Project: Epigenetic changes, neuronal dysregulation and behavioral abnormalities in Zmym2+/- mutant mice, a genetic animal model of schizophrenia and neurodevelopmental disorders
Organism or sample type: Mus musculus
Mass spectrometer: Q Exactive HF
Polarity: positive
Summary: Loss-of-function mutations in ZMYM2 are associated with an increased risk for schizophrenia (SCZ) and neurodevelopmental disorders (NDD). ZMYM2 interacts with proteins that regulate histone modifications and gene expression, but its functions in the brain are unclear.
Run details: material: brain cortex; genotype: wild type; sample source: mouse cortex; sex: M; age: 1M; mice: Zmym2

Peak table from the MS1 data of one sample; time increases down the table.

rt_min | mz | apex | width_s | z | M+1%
1.79 | 229.195 | 3.2e5 | 3 | - | -
1.79 | 215.180 | 2.8e5 | 2 | - | -
1.79 | 247.242 | 2.7e5 | 3 | - | -
1.79 | 273.258 | 2.6e5 | 3 | - | -
1.79 | 351.180 | 2.5e5 | 2 | - | -
1.80 | 133.101 | 1.8e6 | 4 | 1 | 13
1.80 | 189.112 | 1.3e6 | 3 | 1 | 9
1.80 | 198.185 | 1.2e6 | 1 | - | -
1.80 | 91.054 | 1.2e6 | 3 | 1 | 7
1.80 | 223.988 | 1.1e6 | 3 | - | -
1.80 | 507.272 | 1.0e6 | 3 | 1 | 26
1.80 | 121.102 | 8.2e5 | 4 | 1 | 10
1.80 | 149.096 | 7.0e5 | 3 | 1 | 14
1.80 | 95.085 | 6.8e5 | 3 | 1 | 10
1.80 | 149.133 | 6.7e5 | 3 | 1 | 9
1.80 | 203.180 | 5.9e5 | 3 | - | -
1.80 | 411.326 | 5.4e5 | 2 | 1 | 38
1.80 | 118.065 | 5.3e5 | 4 | 1 | 11
1.80 | 341.305 | 4.7e5 | 3 | - | -
1.80 | 250.988 | 4.6e5 | 5 | - | -
1.80 | 365.320 | 4.5e5 | 3 | 1 | 32
1.80 | 259.242 | 4.4e5 | 2 | 1 | 21
1.80 | 205.195 | 4.2e5 | 3 | - | -
1.80 | 217.195 | 3.9e5 | 3 | 1 | 23
1.80 | 93.070 | 3.6e5 | 2 | - | -
1.80 | 313.274 | 3.6e5 | 5 | 1 | 29
1.80 | 119.086 | 3.3e5 | 2 | - | -
1.80 | 233.226 | 3.3e5 | 3 | 1 | 20
1.80 | 339.289 | 3.2e5 | 2 | 1 | 25
1.80 | 523.246 | 3.2e5 | 4 | 1 | 36
1.80 | 313.289 | 2.9e5 | 3 | - | -
1.80 | 107.086 | 2.9e5 | 3 | - | -
1.80 | 179.180 | 2.7e5 | 2 | - | -
1.80 | 410.378 | 2.5e5 | 3 | 1 | 37
1.80 | 163.148 | 2.5e5 | 3 | - | -
1.81 | 381.315 | 1.8e6 | 5 | - | -
1.82 | 383.331 | 1.6e6 | 5 | 1 | 30
1.82 | 223.988 | 1.0e6 | 3 | - | -
1.82 | 277.128 | 6.0e5 | 7 | - | -
1.82 | 171.102 | 2.9e5 | 3 | - | -
1.84 | 648.629 | 2.9e6 | 3 | 1 | 43
1.84 | 630.618 | 6.4e5 | 3 | 1 | 53
1.84 | 255.211 | 2.7e5 | 2 | 1 | 22
1.84 | 283.242 | 2.5e5 | 2 | 1 | 21
1.85 | 646.613 | 1.3e6 | 3 | 1 | 45
1.85 | 198.186 | 1.3e6 | 4 | - | -
1.85 | 196.170 | 7.2e5 | 1 | - | -
1.85 | 592.567 | 1.8e6 | 3 | 1 | 39
1.85 | 267.172 | 1.4e6 | 3 | 1 | 14
1.85 | 401.341 | 8.2e5 | 2 | 1 | 31
1.85 | 620.597 | 7.1e5 | 2 | 1 | 43
1.85 | 574.555 | 4.7e5 | 3 | - | -
1.85 | 98.984 | 2.8e5 | 2 | - | -
1.85 | 628.603 | 2.8e5 | 3 | 1 | 51
1.85 | 87.044 | 2.6e5 | 6 | - | -
1.86 | 594.584 | 4.5e5 | 3 | 1 | 40
1.86 | 205.144 | 4.3e5 | 5 | 1 | 13
1.86 | 562.519 | 2.6e5 | 4 | - | -
1.88 | 196.170 | 7.9e5 | 2 | - | -
1.88 | 141.133 | 5.6e5 | 2 | - | -
1.89 | 586.517 | 3.3e5 | 2 | 1 | 45
1.89 | 552.536 | 3.2e5 | 2 | 1 | 53
1.89 | 538.520 | 2.5e6 | 3 | 1 | 34
1.89 | 536.504 | 1.1e6 | 2 | 1 | 39
1.89 | 520.509 | 7.6e5 | 3 | 1 | 44
1.89 | 141.132 | 5.7e5 | 3 | - | -
1.89 | 518.494 | 3.5e5 | 3 | 1 | 25
1.90 | 399.250 | 1.1e6 | 3 | 1 | 16
1.91 | 366.373 | 1.1e6 | 2 | 1 | 24
1.91 | 199.189 | 1.2e6 | 1 | 1 | 6
1.91 | 340.357 | 7.3e5 | 3 | 1 | 25
1.92 | 209.173 | 1.8e6 | 1 | - | -
1.92 | 272.222 | 1.3e6 | 5 | - | -
1.92 | 81.070 | 1.1e6 | 1 | - | -
1.92 | 226.189 | 3.6e5 | 4 | - | -
1.93 | 256.227 | 1.8e6 | 5 | - | -
1.93 | 84.584 | 9.3e5 | 4 | - | -
1.93 | 84.585 | 8.4e5 | 3 | - | -
1.93 | 118.065 | 7.7e5 | 3 | - | -
1.93 | 321.315 | 5.3e5 | 4 | 1 | 19
1.93 | 237.185 | 4.8e5 | 5 | - | -
1.93 | 200.201 | 3.0e5 | 3 | - | -
1.93 | 387.193 | 5.1e5 | 3 | 1 | 24
1.93 | 72.044 | 2.9e5 | 3 | - | -
1.93 | 179.143 | 2.3e5 | 4 | - | -
1.93 | 254.212 | 3.4e6 | 5 | 1 | 19
1.93 | 209.173 | 3.2e6 | 2 | 1 | 7
1.93 | 95.086 | 2.4e6 | 2 | 1 | 8
1.93 | 170.154 | 2.4e6 | 2 | - | -
1.93 | 723.661 | 1.6e6 | 3 | 1 | 46
1.93 | 81.070 | 1.6e6 | 2 | 1 | 10
1.93 | 408.308 | 1.5e6 | 3 | 1 | 28
1.93 | 227.187 | 1.0e6 | 3 | - | -
1.93 | 245.175 | 6.4e5 | 3 | - | -
1.93 | 240.196 | 6.3e5 | 4 | 1 | 17
1.93 | 224.165 | 6.1e5 | 4 | - | -
1.93 | 184.170 | 4.6e5 | 4 | - | -
1.93 | 105.070 | 3.7e5 | 4 | - | -
1.93 | 98.073 | 3.6e5 | 3 | - | -
1.93 | 150.140 | 2.7e5 | 3 | - | -
1.93 | 273.225 | 2.5e5 | 5 | - | -
1.94 | 771.645 | 2.4e6 | 3 | 1 | 53
1.94 | 214.180 | 1.9e6 | 2 | - | -
1.94 | 175.148 | 1.5e6 | 4 | - | -
1.94 | 285.217 | 1.4e6 | 3 | 1 | 17
1.94 | 114.092 | 1.2e6 | 5 | - | -
1.94 | 128.107 | 1.1e6 | 4 | - | -
1.94 | 149.133 | 8.9e5 | 4 | 1 | 16
1.94 | 236.201 | 3.8e5 | 5 | - | -
1.94 | 340.321 | 3.6e5 | 4 | 1 | 34
1.94 | 174.141 | 2.7e5 | 4 | - | -
1.94 | 190.159 | 2.4e5 | 3 | - | -
1.94 | 81.070 | 1.5e6 | 2 | 1 | 11
1.94 | 86.060 | 4.0e5 | 4 | - | -
1.94 | 83.086 | 2.5e5 | 2 | - | -
1.94 | 332.207 | 2.3e5 | 3 | - | -
1.95 | 193.159 | 2.8e6 | 4 | 1 | 14
1.95 | 181.159 | 2.4e6 | 3 | 1 | 14
1.95 | 170.154 | 2.2e6 | 2 | 1 | 13
1.95 | 192.151 | 2.2e6 | 4 | 1 | 16
1.95 | 227.164 | 2.0e6 | 4 | 1 | 16
1.95 | 368.316 | 1.3e6 | 4 | 1 | 24
1.95 | 199.193 | 9.1e5 | 4 | 1 | 18
1.95 | 131.086 | 8.7e5 | 3 | 1 | 14
1.95 | 126.092 | 7.7e5 | 6 | - | -
1.95 | 123.117 | 7.5e5 | 4 | 1 | 12
1.95 | 93.070 | 6.6e5 | 7 | - | -
1.95 | 97.065 | 5.9e5 | 4 | - | -
1.95 | 339.340 | 4.4e5 | 2 | - | -
1.95 | 149.096 | 4.0e5 | 4 | - | -
1.95 | 156.138 | 3.4e5 | 4 | - | -
1.95 | 223.157 | 3.1e5 | 4 | - | -
1.95 | 257.230 | 2.4e5 | 5 | - | -
1.95 | 95.086 | 2.8e6 | 3 | - | -
1.95 | 211.169 | 2.7e6 | 4 | 1 | 13
1.95 | 91.054 | 8.9e5 | 6 | - | -
1.95 | 432.388 | 8.6e5 | 5 | - | -
1.95 | 267.207 | 7.5e5 | 3 | - | -
1.95 | 210.185 | 7.0e5 | 3 | 1 | 14
1.95 | 121.102 | 6.5e5 | 3 | 1 | 12
1.95 | 147.117 | 6.2e5 | 5 | - | -
1.95 | 111.081 | 5.7e5 | 4 | - | -
1.95 | 246.198 | 3.7e5 | 4 | - | -
1.95 | 180.175 | 3.0e5 | 4 | - | -
1.95 | 268.227 | 2.9e5 | 3 | - | -
1.95 | 176.152 | 2.6e5 | 3 | - | -
1.95 | 123.081 | 2.5e5 | 9 | - | -
1.96 | 310.310 | 2.7e6 | 3 | 1 | 21
1.96 | 100.076 | 2.1e6 | 1 | - | -
1.96 | 196.170 | 1.2e6 | 15 | 1 | 20
1.96 | 242.175 | 1.1e6 | 4 | - | -
1.96 | 317.211 | 7.2e5 | 3 | - | -
1.96 | 227.177 | 5.1e5 | 4 | 1 | 27
1.96 | 215.184 | 3.9e5 | 4 | - | -
1.96 | 424.282 | 3.8e5 | 4 | - | -
1.96 | 352.248 | 3.3e5 | 2 | - | -
1.96 | 165.128 | 2.7e5 | 6 | - | -
1.96 | 238.217 | 2.6e5 | 4 | - | -
1.96 | 432.296 | 2.4e5 | 3 | - | -
1.96 | 117.070 | 2.4e5 | 3 | - | -
1.96 | 200.165 | 3.4e6 | 1 | - | -
1.96 | 266.211 | 5.8e5 | 6 | 1 | 17
1.96 | 334.310 | 5.7e5 | 6 | - | -
1.96 | 478.198 | 3.5e5 | 3 | 1 | 37
1.97 | 431.384 | 3.3e6 | 6 | - | -
1.97 | 81.070 | 1.3e6 | 2 | - | -
1.97 | 335.222 | 1.2e6 | 4 | 1 | 21
1.97 | 312.326 | 4.7e5 | 3 | - | -
1.98 | 181.123 | 5.1e5 | 3 | - | -
1.98 | 216.160 | 1.7e6 | 3 | 1 | 11
1.98 | 192.139 | 9.4e5 | 3 | 1 | 14
1.98 | 282.279 | 7.0e5 | 3 | 1 | 21
1.98 | 135.117 | 5.9e5 | 5 | 1 | 13
1.98 | 180.138 | 4.7e5 | 3 | - | -
1.98 | 183.138 | 3.0e5 | 3 | - | -
1.98 | 364.342 | 2.6e5 | 2 | - | -
1.99 | 565.567 | 1.9e6 | 3 | 1 | 42
1.99 | 163.112 | 4.8e5 | 3 | - | -
1.99 | 583.255 | 4.0e5 | 4 | - | -
1.99 | 284.295 | 3.0e5 | 3 | - | -
1.99 | 758.613 | 2.7e5 | 2 | - | -
1.99 | 212.201 | 4.3e5 | 3 | - | -
1.99 | 226.175 | 2.8e5 | 2 | - | -
2.00 | 142.123 | 1.4e6 | 1 | - | -
2.00 | 397.379 | 4.0e5 | 2 | 1 | 30
2.00 | 350.326 | 3.1e5 | 3 | 1 | 27
2.00 | 399.394 | 2.6e5 | 2 | - | -
2.00 | 155.107 | 2.3e6 | 1 | - | -
2.00 | 581.550 | 2.9e5 | 2 | - | -
2.00 | 582.593 | 2.4e5 | 2 | 1 | 30
2.00 | 760.629 | 1.4e6 | 2 | 1 | 49
2.00 | 249.206 | 6.3e5 | 2 | 1 | 19
2.00 | 319.284 | 3.7e5 | 2 | - | -
2.00 | 210.149 | 3.3e5 | 2 | - | -
2.00 | 182.154 | 2.4e5 | 2 | - | -
2.01 | 375.322 | 9.0e5 | 3 | 1 | 24
2.01 | 114.092 | 6.5e5 | 2 | - | -
2.01 | 173.117 | 2.5e5 | 2 | - | -
2.01 | 153.091 | 3.6e6 | 2 | 1 | 9
2.01 | 155.107 | 3.5e6 | 1 | 1 | 9
2.01 | 109.101 | 2.9e6 | 2 | 1 | 10
2.01 | 142.123 | 1.9e6 | 2 | 1 | 9
2.01 | 135.081 | 1.7e6 | 2 | 1 | 8
2.01 | 125.096 | 1.3e6 | 2 | 1 | 11
2.01 | 107.086 | 1.0e6 | 7 | - | -
2.01 | 152.107 | 1.0e6 | 2 | 1 | 8
2.01 | 256.263 | 7.5e5 | 2 | 1 | 21
2.01 | 171.102 | 7.4e5 | 2 | - | -
2.01 | 158.154 | 4.4e5 | 2 | - | -
2.01 | 137.096 | 3.6e5 | 3 | - | -
2.01 | 312.253 | 3.1e5 | 3 | - | -
2.02 | 119.086 | 3.2e5 | 5 | - | -
2.02 | 774.608 | 2.4e6 | 3 | 1 | 43
2.02 | 339.289 | 1.4e6 | 4 | 1 | 23
2.02 | 366.300 | 7.8e5 | 3 | 1 | 27
2.02 | 370.331 | 7.2e5 | 2 | 1 | 22
2.02 | 350.305 | 6.9e5 | 3 | 1 | 29
2.02 | 311.258 | 6.1e5 | 3 | 1 | 21
2.02 | 372.289 | 3.9e5 | 2 | 1 | 19
2.02 | 341.305 | 3.9e5 | 4 | - | -
2.02 | 772.593 | 3.4e5 | 3 | 1 | 46
2.02 | 453.405 | 3.1e5 | 2 | - | -
2.02 | 577.519 | 2.9e5 | 3 | 1 | 49
2.02 | 732.598 | 2.8e5 | 3 | 1 | 42
2.02 | 376.233 | 2.6e5 | 2 | - | -
2.02 | 97.101 | 2.6e5 | 3 | - | -
2.02 | 425.374 | 2.5e5 | 2 | - | -
2.03 | 313.274 | 2.7e6 | 3 | 1 | 22
2.03 | 483.416 | 2.0e6 | 2 | 1 | 31
2.03 | 256.227 | 2.0e6 | 3 | 1 | 15
2.03 | 211.169 | 2.0e6 | 3 | 1 | 13
2.03 | 326.305 | 1.3e6 | 3 | 1 | 22
2.03 | 746.578 | 8.5e5 | 2 | 1 | 49
2.03 | 439.389 | 7.3e5 | 2 | 1 | 33
2.03 | 324.290 | 6.1e5 | 3 | 1 | 21
2.03 | 298.274 | 5.2e5 | 3 | 1 | 22
2.03 | 469.400 | 5.2e5 | 2 | 1 | 33
2.03 | 348.289 | 4.5e5 | 2 | 1 | 23
2.03 | 253.180 | 4.4e5 | 3 | - | -
2.03 | 453.369 | 4.3e5 | 3 | 1 | 35
2.03 | 296.258 | 3.8e5 | 2 | - | -
2.03 | 258.206 | 3.6e5 | 3 | - | -
2.03 | 471.379 | 3.5e5 | 3 | 1 | 31
2.03 | 411.394 | 3.4e5 | 2 | 1 | 29
2.03 | 372.347 | 3.2e5 | 3 | 1 | 29
2.03 | 280.263 | 2.6e5 | 5 | - | -
2.03 | 212.165 | 1.4e6 | 3 | 1 | 13
2.03 | 437.374 | 1.1e6 | 3 | 1 | 43
2.03 | 240.196 | 9.6e5 | 3 | 1 | 20
2.03 | 288.253 | 9.5e5 | 3 | 1 | 17
2.03 | 748.593 | 8.2e5 | 2 | 1 | 51
2.03 | 285.242 | 7.9e5 | 3 | 1 | 17
2.03 | 184.170 | 6.4e5 | 3 | - | -
2.03 | 720.562 | 6.2e5 | 2 | 1 | 51
2.03 | 258.243 | 5.4e5 | 3 | - | -
2.03 | 380.337 | 4.8e5 | 2 | 1 | 18
2.03 | 279.093 | 4.4e5 | 2 | - | -
2.03 | 243.207 | 4.0e5 | 3 | - | -
2.03 | 328.321 | 3.2e5 | 2 | - | -
2.03 | 798.645 | 3.2e5 | 2 | 1 | 45
2.03 | 233.175 | 3.2e5 | 2 | - | -
2.03 | 423.358 | 3.1e5 | 2 | - | -
2.03 | 726.588 | 3.0e5 | 3 | 1 | 49
2.03 | 455.384 | 3.0e5 | 2 | - | -
2.03 | 197.154 | 2.9e5 | 3 | - | -
2.03 | 218.154 | 2.7e5 | 2 | - | -
2.03 | 179.143 | 2.7e5 | 2 | - | -
2.03 | 394.353 | 2.7e5 | 2 | - | -
2.03 | 235.154 | 2.6e5 | 2 | - | -
2.03 | 194.162 | 2.6e5 | 3 | - | -
2.04 | 728.604 | 1.3e6 | 2 | 1 | 51
2.04 | 230.175 | 1.2e6 | 3 | 1 | 16
2.04 | 300.290 | 5.7e5 | 3 | 1 | 20
2.04 | 289.249 | 5.1e5 | 2 | - | -
2.04 | 186.149 | 4.8e5 | 3 | - | -
2.04 | 792.671 | 3.6e5 | 3 | 1 | 56
2.04 | 782.650 | 3.1e5 | 2 | 1 | 52
2.04 | 273.254 | 1.3e6 | 2 | 1 | 16
2.04 | 386.277 | 6.6e5 | 3 | 1 | 13
2.04 | 183.078 | 3.8e5 | 2 | - | -
2.04 | 424.363 | 3.8e5 | 2 | - | -
2.05 | 713.067 | 9.7e5 | 5 | 1 | 11
2.05 | 711.070 | 8.6e5 | 5 | - | -
2.05 | 338.050 | 6.9e5 | 5 | - | -
2.05 | 717.061 | 5.0e5 | 4 | - | -
2.05 | 444.057 | 4.5e5 | 5 | - | -
2.05 | 446.054 | 4.3e5 | 5 | - | -
2.05 | 709.073 | 4.2e5 | 5 | - | -
2.05 | 499.057 | 3.6e5 | 5 | - | -
2.05 | 448.051 | 3.0e5 | 5 | - | -
2.05 | 342.044 | 2.8e5 | 5 | - | -
2.05 | 101.060 | 2.7e5 | 3 | - | -
2.05 | 497.060 | 2.7e5 | 5 | - | -
2.05 | 501.054 | 2.6e5 | 5 | - | -
2.05 | 265.165 | 2.6e5 | 4 | - | -
2.05 | 198.053 | 2.4e5 | 2 | - | -
2.05 | 163.133 | 2.4e5 | 3 | - | -
2.05 | 179.041 | 2.3e5 | 5 | - | -
2.05 | 340.047 | 5.7e5 | 5 | - | -
2.05 | 195.088 | 4.8e5 | 4 | - | -
2.05 | 216.196 | 4.4e5 | 3 | - | -
2.05 | 347.222 | 3.7e5 | 2 | - | -
2.05 | 181.026 | 3.3e5 | 3 | - | -
2.05 | 87.044 | 2.8e5 | 11 | - | -
2.05 | 353.232 | 2.3e5 | 3 | - | -
2.05 | 385.274 | 2.6e6 | 3 | - | -
2.05 | 145.170 | 1.6e6 | 4 | - | -
2.05 | 242.212 | 1.4e6 | 3 | 1 | 15
2.05 | 100.112 | 9.3e5 | 4 | - | -
2.05 | 207.159 | 9.0e5 | 10 | 1 | 13
2.05 | 272.151 | 5.3e5 | 10 | - | -
2.05 | 361.274 | 4.2e5 | 3 | - | -
2.05 | 336.053 | 3.2e5 | 5 | - | -
2.05 | 288.290 | 2.8e5 | 6 | - | -
2.06 | 369.351 | 1.6e6 | 4 | 1 | 32
2.06 | 366.067 | 9.8e5 | 3 | 1 | 13
2.06 | 141.001 | 2.7e5 | 4 | - | -
2.07 | 158.027 | 6.1e5 | 4 | - | -
2.07 | 192.051 | 5.0e5 | 3 | - | -
2.07 | 140.107 | 4.8e5 | 19 | - | -
2.07 | 384.077 | 3.9e5 | 4 | 1 | 17
2.07 | 383.093 | 3.1e5 | 3 | - | -
2.07 | 132.077 | 6.1e5 | 6 | - | -
2.07 | 210.061 | 5.9e5 | 5 | - | -
2.07 | 148.061 | 3.1e5 | 6 | - | -
2.09 | 177.040 | 6.2e5 | 6 | - | -
2.10 | 368.082 | 3.8e5 | 5 | 1 | 16
2.12 | 166.098 | 1.6e6 | 14 | - | -
2.12 | 125.071 | 1.2e6 | 5 | - | -
2.13 | 250.988 | 4.0e5 | 23 | - | -
2.13 | 114.067 | 3.0e5 | 56 | - | -
2.19 | 100.076 | 2.2e6 | 17 | - | -
2.19 | 125.071 | 1.1e6 | 6 | - | -
2.22 | 198.186 | 2.3e6 | 5 | - | -
2.23 | 244.191 | 3.5e6 | 7 | - | -
2.24 | 172.133 | 1.6e6 | 11 | - | -
2.24 | 214.180 | 6.1e5 | 3 | - | -
2.26 | 173.133 | 3.2e5 | 6 | - | -
2.28 | 170.118 | 8.4e5 | 2 | - | -
2.28 | 208.170 | 1.1e6 | 9 | 1 | 15
2.28 | 191.143 | 4.2e5 | 9 | 1 | 20
2.28 | 209.178 | 2.7e5 | 9 | 1 | 17
2.29 | 564.535 | 2.5e6 | 7 | 1 | 43
2.29 | 566.551 | 9.3e5 | 7 | 1 | 43
2.29 | 502.317 | 8.8e5 | 8 | 1 | 36
2.29 | 242.212 | 7.7e5 | 9 | 1 | 14
2.29 | 546.525 | 7.1e5 | 7 | 1 | 46
2.29 | 369.351 | 5.6e5 | 9 | 1 | 30
2.29 | 485.290 | 5.4e5 | 7 | - | -
2.29 | 173.133 | 3.4e5 | 3 | 1 | 17
2.29 | 548.541 | 2.7e5 | 9 | 1 | 44
2.30 | 209.154 | 6.6e5 | 2 | - | -
2.31 | 100.076 | 2.3e6 | 2 | - | -
2.33 | 100.076 | 2.3e6 | 1 | - | -
2.33 | 125.071 | 8.8e5 | 8 | - | -
2.33 | 166.098 | 9.3e5 | 6 | - | -
2.33 | 123.092 | 6.4e5 | 20 | - | -
2.37 | 196.170 | 1.2e6 | 17 | - | -
2.37 | 74.097 | 3.8e5 | 22 | - | -
2.39 | 195.088 | 5.5e5 | 3 | - | -
2.40 | 166.098 | 8.1e5 | 2 | - | -
2.40 | 100.076 | 2.4e6 | 3 | - | -
2.42 | 74.097 | 4.3e5 | 3 | - | -
2.42 | 196.170 | 1.1e6 | 2 | - | -
2.42 | 125.091 | 7.8e5 | 3 | 1 | 3
2.43 | 195.088 | 7.1e5 | 5 | 1 | 9
2.43 | 158.154 | 3.3e5 | 4 | 1 | 8
2.44 | 273.253 | 1.2e6 | 1 | - | -
2.45 | 232.191 | 3.4e6 | 2 | 1 | 13
2.45 | 256.227 | 1.8e6 | 2 | 1 | 16
2.45 | 207.159 | 1.2e6 | 1 | - | -
2.45 | 242.211 | 7.7e5 | 2 | 1 | 16
2.45 | 272.222 | 6.8e5 | 2 | 1 | 18
2.45 | 336.326 | 6.3e5 | 2 | 1 | 28
2.45 | 250.178 | 6.2e5 | 2 | 1 | 14
2.45 | 109.101 | 5.4e5 | 2 | 1 | 13
2.45 | 537.536 | 3.5e5 | 2 | 1 | 33
2.45 | 324.289 | 2.8e5 | 2 | 1 | 21
2.45 | 217.107 | 2.7e5 | 3 | 1 | 17
2.45 | 229.193 | 2.5e5 | 1 | 1 | 16
2.45 | 235.118 | 2.4e5 | 2 | - | -
2.45 | 211.169 | 2.6e6 | 2 | 1 | 16
2.45 | 193.159 | 2.4e6 | 2 | 1 | 16
2.45 | 200.165 | 1.4e6 | 1 | 1 | 18
2.45 | 175.148 | 1.3e6 | 2 | 1 | 17
2.45 | 240.196 | 9.2e5 | 2 | 1 | 15
2.45 | 95.086 | 8.5e5 | 2 | 1 | 9
2.45 | 212.165 | 7.6e5 | 1 | - | -
2.45 | 483.416 | 7.5e5 | 2 | 1 | 35
2.45 | 326.305 | 6.9e5 | 2 | 1 | 24
2.45 | 300.289 | 6.0e5 | 2 | 1 | 19
2.45 | 254.211 | 5.3e5 | 2 | 1 | 18
2.45 | 184.170 | 3.8e5 | 2 | 1 | 11
2.45 | 197.154 | 3.6e5 | 2 | 1 | 12
2.45 | 258.206 | 3.5e5 | 2 | 1 | 13
2.45 | 439.389 | 3.5e5 | 2 | 1 | 34
2.45 | 179.143 | 2.8e5 | 2 | 1 | 11
2.46 | 198.185 | 3.0e6 | 3 | - | -
2.46 | 273.254 | 2.1e6 | 2 | 1 | 15
2.46 | 258.243 | 4.6e5 | 2 | 1 | 16
